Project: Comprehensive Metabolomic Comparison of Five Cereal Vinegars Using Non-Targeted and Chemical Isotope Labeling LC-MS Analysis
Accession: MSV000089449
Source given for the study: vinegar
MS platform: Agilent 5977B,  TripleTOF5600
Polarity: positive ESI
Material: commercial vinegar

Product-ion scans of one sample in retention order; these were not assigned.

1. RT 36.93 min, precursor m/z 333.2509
[91.059, 0.09],
[246.224, 1.00]

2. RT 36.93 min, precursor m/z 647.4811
[647.227, 0.05],
[647.376, 0.32],
[647.432, 0.11],
[647.459, 1.00],
[647.484, 0.26],
[647.509, 0.24]

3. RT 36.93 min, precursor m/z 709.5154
[327.078, 0.04],
[383.134, 0.10],
[384.138, 0.05],
[439.201, 0.10],
[440.212, 0.22],
[495.262, 0.37],
[496.267, 0.63],
[551.316, 0.15],
[551.338, 0.04],
[552.311, 0.12],
[552.332, 0.24],
[607.395, 0.09],
[608.392, 0.45],
[663.456, 0.13],
[664.462, 1.00],
[709.513, 0.76]

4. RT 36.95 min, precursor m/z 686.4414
[207.041, 0.03],
[221.082, 0.01],
[223.075, 0.01],
[266.982, 0.03],
[267.007, 0.02],
[281.050, 0.02],
[282.052, 0.02],
[283.066, 0.01],
[325.993, 0.02],
[341.020, 0.06],
[342.011, 0.04],
[343.017, 0.09],
[355.071, 0.01],
[371.118, 0.02],
[429.115, 0.02],
[430.080, 0.02],
[431.089, 0.10],
[431.117, 0.02],
[523.489, 0.01],
[686.433, 1.00]

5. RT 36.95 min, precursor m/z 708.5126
[327.079, 0.15],
[383.140, 0.21],
[439.203, 0.37],
[495.242, 0.17],
[495.266, 0.57],
[551.327, 0.43],
[551.356, 0.04],
[607.336, 0.04],
[607.394, 0.43],
[663.447, 1.00],
[708.511, 0.53]

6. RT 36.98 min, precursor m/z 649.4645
[649.377, 0.04],
[649.424, 0.44],
[649.472, 1.00],
[649.512, 0.17],
[649.535, 0.11]

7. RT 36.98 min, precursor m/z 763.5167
[282.044, 0.35],
[577.388, 1.00],
[763.517, 0.58]

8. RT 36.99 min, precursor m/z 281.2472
[65.039, 0.13],
[81.036, 0.05],
[121.040, 0.17],
[149.024, 0.48],
[150.027, 0.19],
[151.033, 0.48],
[202.053, 0.30],
[203.053, 1.00]

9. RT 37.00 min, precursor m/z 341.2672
[65.043, 0.37],
[77.042, 0.17],
[91.052, 0.25],
[91.059, 0.19],
[152.055, 0.40],
[152.065, 0.64],
[165.071, 1.00]

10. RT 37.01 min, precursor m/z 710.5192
[437.194, 0.06],
[440.204, 0.16],
[441.201, 0.15],
[496.240, 0.07],
[496.264, 0.33],
[497.267, 0.64],
[552.306, 0.06],
[552.346, 0.14],
[553.335, 0.49],
[608.382, 0.15],
[608.404, 0.13],
[609.392, 0.31],
[609.425, 0.20],
[664.466, 0.05],
[665.412, 0.05],
[665.456, 1.00],
[669.448, 0.05]

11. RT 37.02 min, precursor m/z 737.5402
[74.097, 0.08],
[552.325, 0.23],
[608.394, 0.96],
[664.446, 1.00]

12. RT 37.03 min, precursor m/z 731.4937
[69.044, 1.00],
[495.270, 0.68],
[663.444, 0.59],
[663.484, 0.59]

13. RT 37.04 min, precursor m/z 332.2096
[58.066, 0.06],
[65.042, 0.12],
[91.055, 0.60],
[240.267, 1.00]

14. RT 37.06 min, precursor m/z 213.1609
[77.041, 0.05],
[95.057, 0.04],
[145.077, 0.07],
[167.057, 0.05],
[169.078, 0.12],
[173.090, 0.08],
[179.059, 0.19],
[183.081, 0.08],
[184.082, 0.12],
[194.064, 0.09],
[194.073, 0.06],
[195.083, 0.09],
[196.088, 1.00],
[197.092, 0.63],
[210.088, 0.08],
[211.095, 0.19],
[211.108, 0.10]

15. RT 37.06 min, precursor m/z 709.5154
[327.081, 0.05],
[384.142, 0.09],
[439.199, 0.08],
[439.222, 0.07],
[440.195, 0.11],
[495.270, 0.23],
[496.268, 0.49],
[551.305, 0.06],
[551.335, 0.08],
[552.327, 0.24],
[552.351, 0.11],
[607.381, 0.07],
[607.398, 0.08],
[608.400, 0.44],
[662.317, 0.08],
[663.452, 0.07],
[664.453, 1.00],
[709.521, 0.39]

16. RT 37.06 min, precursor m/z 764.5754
[101.074, 0.06],
[102.129, 1.00],
[607.384, 0.17],
[663.465, 0.21],
[764.579, 0.46]

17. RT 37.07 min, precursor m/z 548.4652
[165.015, 0.11],
[193.012, 0.24],
[270.249, 1.00],
[306.124, 0.23],
[326.299, 0.16]

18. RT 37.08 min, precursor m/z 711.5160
[441.207, 0.14],
[497.268, 0.25],
[554.329, 0.20],
[609.416, 0.10],
[610.408, 0.34],
[665.446, 0.26],
[666.415, 0.08],
[666.461, 1.00],
[685.417, 0.15]

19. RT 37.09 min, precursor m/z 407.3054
[361.334, 1.00]

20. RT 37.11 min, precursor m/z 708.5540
[327.081, 0.07],
[383.141, 0.20],
[439.199, 0.37],
[495.266, 0.84],
[551.326, 0.46],
[607.353, 0.06],
[607.392, 0.40],
[663.453, 1.00]

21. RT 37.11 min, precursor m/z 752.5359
[90.093, 0.29],
[551.310, 0.27],
[607.386, 0.10],
[663.467, 1.00]

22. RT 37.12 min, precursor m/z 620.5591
[620.386, 0.05],
[620.475, 0.41],
[620.539, 1.00],
[620.564, 0.64],
[620.597, 0.31]

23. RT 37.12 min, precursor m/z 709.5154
[383.140, 0.10],
[384.148, 0.05],
[439.203, 0.14],
[440.205, 0.15],
[495.267, 0.26],
[496.265, 0.50],
[551.335, 0.14],
[552.334, 0.37],
[607.390, 0.12],
[608.397, 0.46],
[663.444, 0.09],
[664.455, 1.00],
[709.515, 0.47]

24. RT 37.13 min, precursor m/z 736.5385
[74.093, 0.05],
[495.257, 0.26],
[607.400, 0.22],
[663.460, 0.38],
[736.528, 1.00]

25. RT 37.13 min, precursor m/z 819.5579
[195.104, 0.05],
[489.350, 0.11],
[632.450, 0.09],
[661.462, 0.07],
[819.562, 1.00]

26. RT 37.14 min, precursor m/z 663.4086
[327.080, 0.20],
[383.137, 0.30],
[439.202, 0.46],
[495.225, 0.04],
[495.269, 1.00],
[551.332, 0.72],
[607.391, 0.73]

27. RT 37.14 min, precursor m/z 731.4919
[69.046, 1.00]

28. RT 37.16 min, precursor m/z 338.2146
[55.056, 0.25],
[57.071, 0.22],
[69.069, 0.43],
[71.094, 0.28],
[81.079, 0.06],
[83.087, 0.49],
[91.057, 0.04],
[93.071, 0.09],
[95.087, 0.13],
[97.064, 0.04],
[107.972, 0.09],
[111.083, 0.19],
[111.115, 0.14],
[125.096, 0.20],
[177.156, 0.18],
[270.094, 0.11],
[279.102, 0.56],
[293.111, 1.00],
[321.302, 0.12]

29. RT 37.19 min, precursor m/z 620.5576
[133.090, 0.04],
[282.282, 0.03],
[620.554, 1.00]

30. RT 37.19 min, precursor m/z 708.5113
[327.077, 0.07],
[383.123, 0.04],
[383.142, 0.11],
[439.203, 0.25],
[495.265, 0.64],
[551.328, 0.43],
[607.392, 0.63],
[663.451, 1.00],
[708.511, 0.55]
